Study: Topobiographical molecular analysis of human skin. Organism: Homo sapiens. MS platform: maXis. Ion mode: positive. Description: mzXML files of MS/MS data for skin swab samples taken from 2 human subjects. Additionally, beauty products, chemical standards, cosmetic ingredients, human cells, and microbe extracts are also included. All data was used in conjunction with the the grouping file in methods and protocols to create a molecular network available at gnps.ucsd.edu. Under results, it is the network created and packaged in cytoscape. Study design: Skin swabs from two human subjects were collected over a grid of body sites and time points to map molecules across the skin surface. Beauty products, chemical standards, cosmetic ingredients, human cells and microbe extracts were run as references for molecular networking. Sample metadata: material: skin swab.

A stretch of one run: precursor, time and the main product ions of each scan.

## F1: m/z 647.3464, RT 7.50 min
130.1187 2
142.9370 6
239.0896 8
240.0907 5
250.2252 5
265.1018 4
283.1101 3
347.2521 3
373.0970 2
439.3281 3
523.3668 3
527.3912 36
528.3981 4
529.3989 4
543.3695 3
567.3856 3
605.4205 3
647.3429 100

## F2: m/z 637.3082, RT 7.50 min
147.1180 10
151.0159 4
163.0142 9
165.0729 5
175.0203 6
227.0488 7
231.1806 5
283.2559 6
337.0235 36
338.0281 7
393.0856 7
394.0974 6
501.3788 11
525.1846 6
581.2446 16
582.2419 13
635.4300 6
637.3074 100

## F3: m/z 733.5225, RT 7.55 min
133.0818 14
173.1557 9
233.1706 8
285.1770 7
377.2224 10
430.1360 7
590.4320 7
633.4551 100
634.4540 59
635.4594 14
647.3466 7
651.4412 6
713.4100 22
714.4225 17
730.5676 29
730.8231 8
731.5713 28
733.5167 46

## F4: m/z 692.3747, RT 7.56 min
133.0849 6
177.1131 7
239.0878 12
243.1216 6
265.1020 8
287.1473 9
527.3939 7
571.4162 66
572.4218 29
573.4283 8
591.4384 6
611.4694 7
680.9819 11
683.4635 9
689.4961 16
689.9909 19
690.4948 18
692.3680 100

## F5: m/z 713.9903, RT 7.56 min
133.0847 11
146.0877 7
169.1075 6
177.1124 13
182.1045 6
283.2634 37
284.2646 7
589.4260 17
590.4315 10
630.4806 7
631.5013 7
633.4536 100
634.4555 36
636.4689 7
703.0048 7
711.4339 6
711.5073 47
712.0104 51

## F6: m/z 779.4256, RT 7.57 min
239.0862 3
309.1374 5
331.1819 3
334.1761 3
359.2341 4
383.9960 3
659.4697 19
660.4744 11
661.4732 4
677.4857 9
678.4841 15
679.4858 23
680.5093 3
699.5223 3
700.5069 4
700.5411 4
777.3892 5
779.4216 100

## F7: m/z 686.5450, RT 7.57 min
111.0816 5
131.0706 6
133.0853 11
239.0883 5
269.2818 6
277.1049 6
313.3196 7
327.2033 5
342.2748 6
571.4158 19
589.4288 100
590.4329 39
591.4316 14
669.5156 29
672.4624 5
680.9850 13
681.4819 18
686.5371 46

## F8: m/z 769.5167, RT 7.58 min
107.0475 7
133.0856 13
135.1188 8
172.1303 7
221.1350 8
245.1306 8
342.8010 9
375.1927 8
390.9082 8
497.2779 8
667.5016 7
672.5272 100
673.3856 7
673.5281 43
674.5314 13
675.4664 8
677.4816 98
757.4333 8

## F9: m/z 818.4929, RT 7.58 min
139.0410 3
142.0863 3
157.1071 3
218.0944 4
293.1387 3
494.3404 3
662.4772 3
703.5020 6
716.5341 6
717.5595 8
718.5367 5
720.5867 4
721.5062 100
721.6384 3
722.5093 50
723.5131 7
724.5217 5
815.5242 3

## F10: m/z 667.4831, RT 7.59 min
131.0714 3
133.0855 8
177.1130 3
283.2657 3
377.2179 2
584.4706 7
585.4791 6
589.4268 24
590.4327 7
658.9596 4
659.4601 3
659.9655 4
661.9142 3
664.3251 3
664.4238 3
664.4960 3
665.3326 3
667.4785 100

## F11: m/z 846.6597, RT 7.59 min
173.1537 22
191.1647 6
231.1973 16
313.2087 16
347.2791 11
425.3189 6
443.2856 7
466.3408 6
581.4328 7
609.8552 7
721.5209 12
722.5164 8
765.5254 11
766.5418 10
808.0040 11
829.6282 15
830.6400 10
846.6547 100

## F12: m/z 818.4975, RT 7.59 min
125.0548 4
178.1103 3
189.1114 3
189.9599 3
388.3062 3
650.9169 4
703.4847 7
704.4723 4
716.5491 4
717.5574 16
718.5504 6
721.5049 100
722.5082 54
723.5167 20
801.4395 5
802.4529 5
815.5379 3
815.5667 4

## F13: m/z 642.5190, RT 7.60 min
117.0348 8
154.0840 8
188.1584 8
221.1417 9
265.1654 11
266.1824 9
300.2961 8
313.3123 8
317.6975 13
415.2586 10
524.8083 16
598.0266 8
625.4881 29
626.4785 15
636.9552 35
637.4513 16
639.4824 9
642.5155 100

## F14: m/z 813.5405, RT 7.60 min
133.0872 13
215.1273 7
293.1454 6
309.2750 14
310.2897 11
339.2067 7
397.9442 6
410.2494 6
441.2268 23
442.2286 16
495.3245 7
678.4302 6
716.5510 100
717.5524 58
718.5614 16
721.5105 59
796.5040 8
811.4807 7

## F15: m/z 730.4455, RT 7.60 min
149.0954 7
195.0603 9
221.1350 7
257.2133 7
390.2951 6
466.2035 7
479.2403 7
495.3776 9
519.3525 7
555.3647 7
615.4495 15
633.4567 100
634.4568 28
634.5461 7
635.4639 23
649.4343 7
726.4504 8
727.4846 6

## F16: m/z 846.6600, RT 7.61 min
115.1119 3
117.0895 3
173.1531 12
174.1587 3
175.1341 3
231.1941 9
289.2339 6
295.1962 3
313.2015 6
466.3504 3
551.4353 5
722.5062 3
808.0067 8
829.6302 8
830.6226 3
830.6363 4
844.5464 3
846.6508 100

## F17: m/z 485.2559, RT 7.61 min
95.0861 4
142.9400 8
146.0907 2
187.0949 5
188.1269 2
231.1319 3
313.2752 3
395.1332 3
423.2816 3
441.2258 13
442.2316 5
443.2264 3
449.3376 5
466.4309 3
482.3712 8
483.3233 4
483.3664 6
485.2526 100

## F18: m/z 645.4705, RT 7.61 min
133.0868 13
144.0720 5
177.1079 6
202.0242 6
309.2086 5
347.1836 5
373.2594 6
579.1769 6
602.4315 5
607.4241 11
625.4398 7
626.4321 5
636.9519 8
637.4483 9
642.5121 18
643.4348 5
643.5172 9
645.4642 100

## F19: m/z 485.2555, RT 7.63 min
141.1154 2
142.9382 5
213.1151 4
215.1292 2
231.1214 3
313.2753 4
338.2805 2
441.2236 9
442.2295 2
443.2195 2
444.2407 2
466.4007 2
469.3523 6
482.3193 4
482.3601 4
483.3301 2
483.3799 4
485.2517 100

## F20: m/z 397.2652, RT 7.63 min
105.0696 15
107.0701 100
108.0708 14
116.9738 12
159.1169 13
174.9910 18
187.0286 23
313.1639 30
317.3090 14
331.1742 21
333.1721 21
334.1691 15
349.1929 36
367.1997 27
369.1972 18
372.2019 15
374.2120 14
395.2765 31

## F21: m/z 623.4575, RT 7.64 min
133.0845 11
152.1208 5
177.1106 11
221.1389 5
232.8428 5
329.1792 5
347.1861 6
377.2131 5
404.3550 6
426.3672 5
502.8100 5
539.9967 5
574.0447 5
614.9334 17
615.4375 11
620.4175 5
621.3764 8
623.4509 100

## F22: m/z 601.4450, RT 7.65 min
102.0679 3
111.1172 2
133.0850 7
177.1104 5
333.1988 2
339.2933 2
377.2156 2
383.3130 3
523.4201 2
581.4553 3
592.9297 12
593.4309 7
593.9259 4
595.9079 2
598.4949 8
599.4885 7
599.9243 2
601.4391 100

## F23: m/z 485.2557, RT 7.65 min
92.0613 4
108.0888 4
124.0209 4
142.9400 15
163.1473 5
189.1278 4
227.1684 4
253.1569 4
314.1683 5
325.1840 5
362.3723 6
441.2224 13
451.3572 4
464.3508 4
470.3681 5
482.3709 12
483.3709 12
485.2510 100

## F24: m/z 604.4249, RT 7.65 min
111.1193 6
124.0843 9
133.0853 23
177.1116 8
178.9896 5
199.1269 5
331.2205 5
410.2857 5
429.3242 6
480.7950 8
592.9224 21
593.4287 12
595.4141 7
596.9020 6
601.4382 89
601.9425 100
602.4424 52
604.4203 67

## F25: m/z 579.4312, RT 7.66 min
102.0640 2
133.0849 4
163.1524 2
177.1114 4
221.1393 4
239.1467 3
281.2425 2
333.1933 4
369.4498 2
377.2148 3
441.2297 2
570.9133 19
571.4102 8
571.9130 3
573.4011 6
573.8995 2
574.3880 3
579.4270 100

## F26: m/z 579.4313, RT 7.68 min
102.0711 9
133.0844 8
175.0983 7
175.1246 7
209.1506 7
267.1215 7
276.1476 7
309.2681 10
384.2463 7
386.7797 7
441.2301 12
570.6392 7
570.9181 30
571.4212 12
571.9154 10
573.8658 9
577.4327 12
579.4294 100

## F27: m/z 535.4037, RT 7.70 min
102.0668 7
133.0867 15
134.0939 4
177.1173 4
199.1228 3
283.2211 3
311.2605 3
333.1861 4
414.7635 4
415.2562 4
526.8838 35
527.3879 26
527.8919 9
528.3869 5
529.3641 14
529.8639 10
530.3657 5
535.4000 100

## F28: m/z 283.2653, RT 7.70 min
109.0956 53
112.8782 68
123.1147 53
135.1140 66
139.1098 53
154.1258 55
162.8958 53
163.1522 55
167.1411 61
186.1889 53
191.1798 63
196.1751 53
220.8687 58
247.2407 100
249.1835 61
265.2556 58
266.2612 87
281.1755 55

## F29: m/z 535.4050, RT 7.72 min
111.0710 9
136.1119 8
140.1001 8
178.1154 8
226.2162 8
254.1382 8
283.2295 15
283.2629 8
284.2576 8
320.1766 9
526.8879 40
527.3945 38
527.8956 13
528.4030 21
529.3591 12
529.8566 17
533.3575 16
535.3985 100

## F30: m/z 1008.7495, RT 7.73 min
133.0834 4
157.1293 4
185.1378 5
216.1606 4
265.1678 4
293.2132 4
351.2335 5
354.0673 5
472.1631 4
485.2636 9
491.3056 4
517.3001 4
991.7155 8
1004.7411 4
1005.6594 7
1005.7493 10
1006.7508 5
1008.7376 100

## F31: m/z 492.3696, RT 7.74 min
133.0860 6
145.0976 2
157.0970 2
166.0893 2
177.1121 3
210.1171 4
221.1370 4
230.1597 2
243.1504 2
265.1680 2
309.1917 2
313.3172 2
371.2287 2
374.2188 2
397.2439 2
483.3632 2
485.8475 3
492.3652 100

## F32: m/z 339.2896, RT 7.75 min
103.0739 5
113.0959 5
142.9943 4
185.0135 5
199.0259 6
209.0816 5
217.0415 5
219.1320 5
240.1191 5
245.2356 5
308.8976 5
321.2271 5
334.7613 5
337.1048 28
337.1647 9
339.2862 100

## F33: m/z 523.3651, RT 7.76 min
109.0991 3
133.0675 2
137.1019 2
145.1048 2
159.0994 3
160.9782 2
161.1372 3
177.0955 2
229.1972 2
256.1551 2
265.2507 2
309.2786 6
310.2882 10
485.2521 4
489.3649 5
503.3990 3
521.3440 9
523.3607 100

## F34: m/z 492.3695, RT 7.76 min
100.0804 3
108.0413 4
109.1018 3
133.0858 5
136.1213 3
145.1048 3
157.1170 3
159.1145 5
169.1954 3
177.1131 4
313.3163 3
357.3411 3
362.2218 6
373.2075 4
374.7190 3
483.3622 8
485.3355 4
492.3651 100

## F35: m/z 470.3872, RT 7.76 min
131.0956 8
177.1131 8
188.1283 100
189.1309 16
206.1379 24
219.1732 8
269.1815 7
277.1530 7
285.2363 10
289.2134 7
299.2555 8
351.1974 9
351.7089 7
397.2687 8
408.3339 9
427.3203 7
452.8258 7
470.3855 34

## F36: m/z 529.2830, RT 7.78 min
107.0475 5
122.0362 5
123.0464 4
124.0452 4
133.0697 4
142.9397 5
166.0991 5
167.0351 4
167.0608 4
231.1289 4
239.2050 4
254.1067 4
294.2765 4
295.1515 6
450.4300 4
479.3503 4
527.3696 9
529.2762 100

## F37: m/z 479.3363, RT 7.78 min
101.0533 7
139.1124 7
163.1482 7
189.1687 12
200.9772 8
206.1453 7
244.9554 7
249.1459 7
257.2157 7
260.2473 7
309.2779 11
310.2787 14
425.3825 11
439.1358 11
477.3259 14
477.3420 8
477.8310 7
479.3351 100

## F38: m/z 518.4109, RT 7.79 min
95.0475 9
97.1003 14
177.1139 10
199.1352 10
227.1261 75
228.1312 24
245.1386 100
246.1413 29
309.2759 23
313.2729 59
314.2771 19
481.3482 38
482.3471 9
483.3677 62
484.3701 11
503.3978 11
515.3463 13
516.3677 15

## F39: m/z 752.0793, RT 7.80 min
107.0845 9
115.1127 20
117.0904 15
124.0806 11
133.0835 10
173.1552 10
175.1323 12
233.1742 18
234.1673 10
258.0772 11
298.7475 9
312.2469 11
743.5433 17
744.2653 11
749.4937 21
750.4082 10
750.5063 20
752.0747 100

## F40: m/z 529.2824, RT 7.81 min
111.0794 5
141.1092 8
142.9395 11
163.1370 5
213.1373 6
215.0893 5
229.1593 9
257.1360 7
273.1690 5
276.1575 5
425.3434 6
432.2827 6
485.2542 19
486.2451 7
509.3604 9
520.3631 7
527.3718 8
529.2759 100

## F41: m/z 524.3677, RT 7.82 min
109.0666 7
159.1169 7
272.1710 6
273.9878 6
283.1801 6
297.1792 6
348.8271 6
399.2716 8
463.2663 7
464.2664 6
485.2505 37
486.2560 15
507.3663 6
521.2111 7
521.3403 20
521.3851 7
522.3400 16
524.3632 100

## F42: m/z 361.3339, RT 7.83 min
95.0882 8
105.0332 15
111.1151 9
123.1181 18
133.0843 14
149.0251 9
151.0969 39
163.0750 100
164.0806 9
203.1420 9
231.1562 9
239.2789 10
249.2601 11
267.2618 13
268.2725 13
285.2762 12
325.4027 9
341.3011 38

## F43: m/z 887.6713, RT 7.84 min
115.1105 18
116.1151 5
173.1537 100
214.1632 5
231.1951 43
233.1704 12
249.2057 9
289.2395 17
290.2375 6
349.2520 7
485.2531 54
486.2538 18
487.2541 10
541.3769 6
582.4544 6
884.5375 6
885.5645 7
887.6675 6

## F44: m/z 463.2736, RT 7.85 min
115.1120 7
117.0903 3
159.1399 4
173.1531 17
175.1318 3
185.1354 4
187.0929 3
214.1585 4
223.0613 3
231.1954 6
233.1724 6
243.1820 4
291.2151 3
313.2880 4
361.3322 4
383.3136 100
384.3151 28
385.3192 8

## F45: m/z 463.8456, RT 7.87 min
115.1120 29
117.0904 12
173.1550 23
185.1358 16
214.1563 26
231.1961 9
243.1762 29
272.1960 9
383.3118 100
384.3148 18
447.3692 11
452.8508 11
453.3539 21
455.3273 46
455.8282 30
456.3312 10
461.3574 11
463.8419 40

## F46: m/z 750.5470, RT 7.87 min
115.1111 8
117.0897 10
173.1540 11
175.1306 5
214.1533 7
231.1952 11
243.1744 11
269.7187 9
270.2172 6
272.6971 7
289.2378 5
301.7187 6
347.2776 5
743.5643 9
744.0707 7
746.5883 18
747.5903 13
750.5403 100

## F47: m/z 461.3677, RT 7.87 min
115.1107 19
151.0966 14
173.1555 26
243.1851 12
270.2231 12
272.1995 19
298.7394 13
361.3309 26
362.3341 25
378.3554 13
383.3120 100
384.3174 33
452.8532 45
453.3485 18
453.8568 13
455.3266 45
455.8314 30
461.3653 21

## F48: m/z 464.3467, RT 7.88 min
115.1111 9
125.0637 6
173.1522 24
185.1346 11
214.1594 14
231.1932 7
243.1696 6
289.2383 9
291.2084 6
297.2744 6
337.1760 7
366.2315 6
383.2027 6
383.3127 100
384.3144 27
385.3111 7
407.2870 6
462.7927 6

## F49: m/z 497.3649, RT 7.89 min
105.0698 9
177.1063 9
229.1416 12
355.2664 14
381.2766 100
382.2813 27
395.2946 26
396.2973 12
413.2965 11
423.2880 21
439.3159 55
440.2970 9
465.3387 11
474.2962 11
478.3800 14
494.3387 17
494.4069 11
495.3582 17

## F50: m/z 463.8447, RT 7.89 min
115.1122 38
173.1544 42
214.1555 32
231.1985 18
243.1774 30
269.7214 17
301.7313 22
330.2387 21
347.2797 18
363.3421 18
371.2445 16
383.3131 100
384.3178 37
447.2858 18
452.8489 26
453.3491 18
455.3297 44
455.8302 18

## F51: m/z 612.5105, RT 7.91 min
133.0885 16
177.1096 18
265.1651 14
269.3008 10
275.1436 10
278.1007 10
279.2192 12
313.3130 14
314.3332 16
357.3383 16
371.2316 34
461.3487 11
464.3342 10
472.3844 14
507.4280 22
595.4775 100
596.4828 85
597.4890 12

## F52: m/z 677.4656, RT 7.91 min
91.0512 11
142.1030 10
145.0666 8
147.0489 9
175.1399 13
185.8991 8
227.2016 8
251.1682 8
261.1208 9
285.1337 9
291.1815 8
291.2222 10
322.1583 8
327.2563 9
343.1843 9
438.2314 8
674.4029 9
677.4642 100

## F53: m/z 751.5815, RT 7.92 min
115.0731 6
117.0918 15
158.1056 6
173.1540 9
208.0454 5
233.1815 6
234.1799 7
270.2200 6
337.1085 9
371.2398 7
743.0588 6
743.1280 6
748.5094 10
749.3934 6
749.4982 10
749.5365 12
749.9780 9
751.5725 100

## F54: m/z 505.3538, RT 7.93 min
129.0550 5
149.1344 5
155.0976 5
159.1045 6
161.1650 6
175.9044 5
195.1159 6
297.2843 6
405.3557 58
406.3606 17
407.3587 6
422.3817 6
427.3401 100
428.3420 28
502.3317 5
503.3781 8
503.4240 5
505.3556 21

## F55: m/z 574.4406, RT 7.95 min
111.1166 3
135.0911 3
137.1136 3
141.1155 5
142.0982 3
199.1466 3
229.1174 3
238.0810 3
311.2884 3
450.4162 4
510.4697 3
537.5143 3
554.4523 3
567.9261 3
571.4796 8
571.8749 3
572.4498 3
574.4384 100

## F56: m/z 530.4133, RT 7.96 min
134.0831 4
142.9368 7
157.1187 8
199.1308 4
239.1469 4
256.0977 4
273.2018 4
311.2908 6
323.3079 4
337.1262 4
361.2647 4
383.2686 4
405.3638 4
416.2713 5
450.4127 6
469.1398 4
497.3795 4
530.4104 100

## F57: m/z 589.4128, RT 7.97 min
111.0836 8
140.1284 10
162.1381 9
177.1139 9
199.1324 9
244.1688 8
321.2128 8
331.2095 9
365.2275 9
409.2029 9
507.2985 12
507.3477 9
510.4379 11
532.3042 9
549.1691 8
552.1456 8
587.4560 15
589.4055 100

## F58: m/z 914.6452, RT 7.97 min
95.0534 4
111.0815 4
171.1352 9
227.1993 7
311.2950 76
312.2978 23
427.3549 5
434.3727 5
523.2664 4
529.2761 12
530.2808 6
531.2726 11
789.9732 5
898.5792 5
898.6298 6
911.6691 5
912.6246 11
914.6431 100

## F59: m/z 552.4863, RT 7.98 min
111.1192 12
133.0849 40
141.1628 16
177.1110 17
221.1339 19
283.1713 13
313.3112 14
357.3362 12
427.2173 10
427.3394 57
428.3578 17
471.3677 14
472.3712 14
507.2986 14
507.4195 31
537.4861 12
549.4286 11
552.4794 100

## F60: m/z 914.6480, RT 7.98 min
125.0547 8
149.1026 9
171.1299 9
215.0106 8
227.2039 12
311.2947 100
312.2968 27
313.1716 8
415.4238 8
475.3178 8
479.3792 8
493.3571 8
529.2728 20
861.1013 8
897.6072 8
910.6826 16
912.4819 9
912.6265 16

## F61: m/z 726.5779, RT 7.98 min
129.0797 12
133.0879 8
136.0841 10
137.1437 8
185.8934 11
221.1396 9
339.3258 19
409.3355 8
521.6927 10
529.2581 8
541.2447 13
567.3998 11
578.4352 9
587.3777 10
597.3894 9
705.9683 9
709.5422 20
726.5704 100

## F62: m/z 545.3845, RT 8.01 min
99.0809 3
123.0404 5
133.0869 4
157.1226 10
177.1178 4
206.1376 5
215.1620 4
239.1492 4
271.1557 4
449.3830 12
450.3870 3
463.2760 7
466.4077 3
542.2350 4
542.3954 3
543.2250 10
543.3709 7
545.3792 100

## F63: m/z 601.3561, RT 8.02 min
107.9710 3
119.0849 3
133.0904 3
135.0446 100
136.0479 11
154.9366 3
159.0985 3
161.0558 4
161.0956 36
162.0978 7
261.1142 4
269.1163 16
270.1175 5
295.1680 16
296.1685 4
582.5004 3
598.4559 4
599.4139 5

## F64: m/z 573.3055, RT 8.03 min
97.0643 8
103.0739 7
159.1145 7
197.1288 7
216.1755 7
229.9848 9
295.1914 8
313.2793 13
319.9386 11
338.1273 7
489.2811 7
538.5020 7
540.4960 8
546.4844 8
546.7725 7
547.3398 8
571.4025 11
573.3024 100

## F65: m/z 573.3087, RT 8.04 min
117.0908 4
134.0901 3
139.0785 4
142.9356 6
163.1524 3
195.0603 4
203.1393 3
265.1001 3
354.3148 3
405.2964 5
449.3907 3
454.3644 4
467.9525 3
469.3564 3
494.4335 6
538.0416 4
538.5059 3
573.3044 100

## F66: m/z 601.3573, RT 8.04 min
129.0911 5
133.0859 5
135.0443 20
136.0499 10
141.1110 4
146.0699 6
161.0960 100
162.1004 13
173.1361 5
188.1366 5
239.1134 10
295.1702 45
296.1748 11
298.2189 4
406.2165 4
513.2856 5
582.4997 5
599.4465 9

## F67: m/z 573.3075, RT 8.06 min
142.9381 6
147.1018 5
150.0925 4
188.1257 4
211.2434 5
233.1677 4
326.3287 5
350.9248 4
405.2913 5
469.3472 7
494.4406 12
495.4333 6
509.9962 4
527.9969 4
536.9890 6
550.3675 5
571.3934 5
573.3055 100

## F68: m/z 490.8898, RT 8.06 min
115.1119 29
117.0920 28
173.1553 75
214.1568 13
231.1952 21
233.1736 13
243.1744 33
269.7195 14
272.1956 15
327.7604 15
347.2789 15
481.8708 100
482.3710 70
482.8725 30
484.3485 70
484.8528 17
485.3518 23
490.8870 16

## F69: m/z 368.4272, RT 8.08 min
213.1808 4
279.2620 4
283.1494 5
313.2738 3
324.3311 4
355.7980 3
366.1384 12
366.4057 8
368.4237 100

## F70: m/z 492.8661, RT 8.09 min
115.1110 28
173.1533 59
214.1543 27
231.1960 22
233.1750 12
243.1745 16
269.7167 19
272.1953 11
301.2178 12
481.8695 53
482.3705 34
482.8763 11
484.3475 67
484.8508 51
485.3505 11
490.3830 31
490.8844 27
492.8614 100

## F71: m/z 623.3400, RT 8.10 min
95.0863 6
107.0454 6
135.0454 14
173.0809 9
210.9341 7
239.1004 8
252.1707 7
256.2408 6
266.1659 7
283.2596 12
311.2961 8
319.1884 7
369.2716 7
433.3621 7
591.4224 6
607.3974 6
617.9630 7
623.3333 100

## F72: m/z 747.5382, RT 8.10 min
115.1107 6
117.0892 6
133.0862 8
144.0767 7
173.1546 16
177.1126 9
221.1377 8
233.1750 5
311.2891 5
739.4943 5
743.0577 5
743.5542 9
743.5707 6
744.0550 5
744.5641 12
745.5376 12
746.0264 9
747.5308 100

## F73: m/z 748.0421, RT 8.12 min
117.0921 76
133.0858 53
173.1532 63
175.1299 49
177.1123 78
231.1963 61
289.2384 49
311.2897 47
312.2967 66
313.2997 45
611.3044 43
617.3340 42
741.4642 43
743.0549 43
744.0562 47
744.5613 43
745.5345 100
746.0361 66

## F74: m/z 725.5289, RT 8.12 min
89.0639 4
102.0676 4
117.0899 5
124.0812 8
133.0863 27
146.0938 4
166.0909 4
177.1104 14
178.1147 4
188.1056 6
311.2870 8
333.1869 4
337.0981 4
483.7862 4
513.3719 7
661.3536 5
717.0126 6
725.5215 100
